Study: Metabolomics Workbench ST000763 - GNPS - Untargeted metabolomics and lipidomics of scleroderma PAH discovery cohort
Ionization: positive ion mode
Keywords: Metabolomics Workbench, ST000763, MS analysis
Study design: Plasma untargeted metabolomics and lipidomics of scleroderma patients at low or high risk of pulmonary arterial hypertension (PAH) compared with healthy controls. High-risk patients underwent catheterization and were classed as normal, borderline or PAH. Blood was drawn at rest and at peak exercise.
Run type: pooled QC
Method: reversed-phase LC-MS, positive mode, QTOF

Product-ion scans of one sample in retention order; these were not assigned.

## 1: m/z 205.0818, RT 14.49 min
169.9673	100
170.9670	97
163.9678	80
187.9937	71
127.9567	68
186.9923	62
128.9558	57
122.9417	24
119.9786	13
145.0520	12
78.9540	11
188.0984	10
146.9110	9
118.0861	9

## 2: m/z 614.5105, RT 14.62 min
614.5150	100
100.1128	22
579.3764	9
563.3411	8
281.0167	7
597.4515	4
597.3829	4
579.5364	3
295.0302	3
266.9977	3
549.3188	2
309.0483	2
551.3061	1
252.9836	1

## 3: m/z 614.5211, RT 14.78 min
614.5140	100
100.1130	20
579.3720	10
563.3444	8
281.0153	7
597.3837	4
579.5329	3
549.3300	2
266.9993	2
295.0276	2
597.4545	2
309.0471	2
83.0869	2
252.9817	1

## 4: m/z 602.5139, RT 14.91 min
602.5091	100
88.1134	36
88.0772	6
525.2206	4
542.2339	2
585.3497	2
555.2664	1
482.2943	1
298.9512	1

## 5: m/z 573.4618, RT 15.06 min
573.4657	100
59.0630	19
513.1825	2
513.2449	1
455.2305	1

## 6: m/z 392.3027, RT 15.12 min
149.0232	100
150.0264	51
167.0336	13
280.1627	8
168.0370	7
279.1586	4
71.0873	4

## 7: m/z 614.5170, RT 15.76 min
614.5142	100
100.1131	20
579.3720	9
563.3406	7
281.0135	6
597.3844	3
579.5347	2
549.3278	2
295.0316	2
266.9973	2
597.4534	2
521.2568	2
83.0866	1
309.0438	1

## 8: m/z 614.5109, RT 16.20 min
614.5140	100
100.1133	22
579.3712	8
563.3421	8
281.0146	6
597.3900	4
579.5269	3
295.0317	3
267.0011	3
309.0438	2
597.4595	2
551.3013	2
549.3255	1
83.0862	1

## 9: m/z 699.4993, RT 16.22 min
699.4908	100
601.5151	24
579.5316	21
639.1672	1
429.2375	1
309.1347	1

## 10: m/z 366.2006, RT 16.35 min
279.0927	100
88.1129	51
366.1997	35
201.0464	12
223.1076	4
331.2464	4
282.1837	3
324.1920	3

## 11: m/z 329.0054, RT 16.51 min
329.0046	100
98.9848	95
252.9974	39
174.9925	36
176.9889	21
251.0016	19
181.0504	8
80.9756	4
268.9288	4
88.1130	4
270.1435	4
262.9810	3

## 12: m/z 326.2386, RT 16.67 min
88.1133	100
309.2267	22
239.1460	15
181.0148	11
265.9548	9
100.1115	7
284.1617	6
127.0875	5
291.2025	5
88.0769	5
165.0029	5
223.9781	5
197.1346	4
89.1175	4

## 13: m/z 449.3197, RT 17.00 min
59.0629	100
350.3416	8
366.2085	3

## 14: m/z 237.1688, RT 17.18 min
237.1704	100
98.9759	100
159.0322	58
158.9970	41
195.1195	32
195.9544	21
219.0904	16
88.1147	15
195.0858	14
219.0543	13
153.0666	12
160.0689	11
159.0700	10
154.9767	8

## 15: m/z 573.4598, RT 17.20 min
573.4636	100
59.0629	22
513.1650	3
252.9798	3
538.3350	3
268.0256	2
415.2698	2
453.1874	2
556.3626	2
513.1008	2
455.2104	2
513.2247	2
414.2824	1
556.3077	1

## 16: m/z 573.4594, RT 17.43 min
573.4661	100
59.0630	21
415.2732	2
453.1833	1
538.3098	1
513.2399	1
513.2561	1

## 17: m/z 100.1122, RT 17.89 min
55.0578	100
83.0878	75
100.1143	61
53.0424	3

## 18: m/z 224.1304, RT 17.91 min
224.1303	100
150.0270	15
165.0532	13
140.0481	12
77.0420	12
93.0718	12
182.0954	11
164.1195	8
165.0442	8
88.1135	7
123.9698	6
122.0600	6
182.1241	5
91.0574	5

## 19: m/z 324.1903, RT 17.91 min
279.0938	100
223.1074	45
282.1728	26
181.0672	21
84.0847	16
168.1115	14
240.1510	13
264.1693	11
240.1354	10
139.0136	10
100.1135	9
275.1440	9
164.9187	9
254.1866	9

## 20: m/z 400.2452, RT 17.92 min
88.1133	100
400.2495	50
88.0767	36
271.1530	11
74.0991	9
301.1685	7
341.1352	6
100.1126	5
383.2720	4
339.9977	3
278.8558	3

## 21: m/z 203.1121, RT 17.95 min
82.9990	100
143.0556	90
101.0094	66
203.1137	33
143.0168	22
128.9536	13
173.1037	12
102.0916	7
125.0232	7
162.0375	6
98.0983	6
168.0991	6
100.1131	6
143.0813	5

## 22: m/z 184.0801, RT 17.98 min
82.9991	100
124.0267	65
101.1111	49
143.0532	42
101.0106	38
184.0763	19
142.0991	12
102.1135	10
127.0885	9
143.0209	6
84.0514	5
84.0798	5

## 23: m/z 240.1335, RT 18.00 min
240.1349	100
127.0872	57
85.0410	23
198.0901	12
180.9774	7
198.1603	6
181.1008	5
128.0542	5
149.0235	4
198.1237	4
223.1491	4
84.0831	4
138.9678	3
195.1264	3

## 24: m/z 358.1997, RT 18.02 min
341.0939	100
256.9646	54
358.1986	13
229.0398	6
152.0611	3
165.0661	3

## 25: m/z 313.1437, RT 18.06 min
149.0235	100
91.0555	90
313.1458	55
205.0854	34
271.9444	5
239.0656	4
253.1549	4
296.1950	3

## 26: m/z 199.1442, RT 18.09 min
199.1437	100
98.9756	80
158.0116	54
157.9745	36
157.0951	28
140.0019	14
180.9747	13
54.9871	13
116.9498	12
97.9906	10
57.9372	10
138.9679	9
99.0117	8
101.1135	7

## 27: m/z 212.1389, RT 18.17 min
195.1231	100
128.0463	43
84.0823	35
170.0920	29
170.1241	14
133.0898	14
153.1011	10
89.0614	5
71.0266	5

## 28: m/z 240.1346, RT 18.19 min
240.1333	100
127.0856	49
85.0417	17
198.0854	14
223.1154	8
158.0120	7
180.9789	7
198.1355	6
84.0813	5
149.0206	4
157.9742	4
195.1224	3
181.0952	3
154.1026	2

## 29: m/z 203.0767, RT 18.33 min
82.9989	100
143.0551	82
101.0088	73
143.0197	29
203.0754	20
101.9486	6
101.9721	5
102.9669	5
102.0910	5
185.0832	4
111.0042	4
128.9551	4
173.1059	3
161.0964	3

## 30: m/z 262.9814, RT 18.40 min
262.9807	100
143.0551	76
203.1126	67
101.0075	59
203.0773	49
143.0159	38
104.9921	38
82.9986	32
221.0955	24
101.9490	17
203.0431	14
98.9773	10
244.9735	8
203.0269	7

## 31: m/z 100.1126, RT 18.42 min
55.0578	100
83.0873	75
100.1135	69
53.0421	4
